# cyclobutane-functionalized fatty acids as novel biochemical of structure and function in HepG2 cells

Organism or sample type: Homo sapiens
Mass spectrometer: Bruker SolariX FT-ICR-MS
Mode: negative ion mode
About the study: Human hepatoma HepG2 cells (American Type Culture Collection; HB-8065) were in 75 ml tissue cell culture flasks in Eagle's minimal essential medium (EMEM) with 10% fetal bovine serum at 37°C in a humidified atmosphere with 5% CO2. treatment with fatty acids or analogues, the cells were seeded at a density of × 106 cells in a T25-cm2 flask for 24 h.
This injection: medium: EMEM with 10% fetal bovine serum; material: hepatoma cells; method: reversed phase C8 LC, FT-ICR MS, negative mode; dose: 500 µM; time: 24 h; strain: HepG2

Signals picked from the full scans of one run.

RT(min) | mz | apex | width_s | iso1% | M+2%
28.77 | 649.645 | 6.0e4 | 5 | - | -
28.82 | 977.807 | 1.2e5 | 15 | - | -
28.82 | 852.553 | 1.2e5 | 6 | - | -
28.82 | 827.083 | 1.1e5 | 23 | - | -
28.86 | 828.554 | 1.1e5 | 15 | - | -
28.86 | 742.521 | 1.1e5 | 10 | - | -
28.89 | 904.697 | 8.5e4 | 5 | - | -
28.94 | 807.574 | 9.4e4 | 5 | - | -
28.95 | 955.766 | 1.1e5 | 9 | - | -
29.01 | 751.515 | 1.1e5 | 13 | - | -
29.16 | 904.699 | 9.6e4 | 13 | - | -
29.25 | 957.782 | 1.3e5 | 7 | - | -
29.36 | 828.555 | 1.0e5 | 16 | - | -
29.55 | 1253.997 | 1.2e5 | 5 | - | -
29.63 | 766.520 | 7.8e4 | 6 | - | -
29.64 | 826.538 | 1.2e5 | 43 | - | -
29.72 | 1227.980 | 1.2e5 | 6 | - | -
29.72 | 1161.690 | 1.1e5 | 8 | - | -
29.78 | 807.574 | 1.2e5 | 22 | - | -
29.79 | 744.537 | 9.5e4 | 19 | - | -
29.84 | 459.197 | 8.2e4 | 10 | - | -
29.85 | 793.515 | 9.1e4 | 5 | - | -
29.90 | 827.541 | 1.0e5 | 10 | - | -
29.93 | 751.514 | 1.2e5 | 56 | - | -
29.99 | 827.084 | 1.1e5 | 12 | - | -
30.06 | 742.522 | 8.6e4 | 14 | - | -
30.08 | 828.554 | 1.1e5 | 29 | - | -
30.14 | 827.083 | 1.0e5 | 9 | - | -
30.15 | 671.067 | 1.1e5 | 33 | - | -
30.28 | 826.538 | 1.1e5 | 13 | - | -
30.30 | 649.360 | 7.8e4 | 8 | - | -
30.37 | 807.574 | 1.2e5 | 32 | - | -
30.46 | 793.515 | 1.2e5 | 9 | - | -
30.46 | 671.068 | 8.5e4 | 10 | - | -
30.48 | 751.514 | 1.2e5 | 17 | - | -
30.48 | 258.858 | 5.4e4 | 13 | - | -
30.52 | 826.538 | 1.0e5 | 28 | - | -
30.55 | 827.083 | 1.1e5 | 22 | - | -
30.55 | 844.510 | 9.2e4 | 9 | - | -
30.70 | 258.858 | 5.7e4 | 5 | - | -
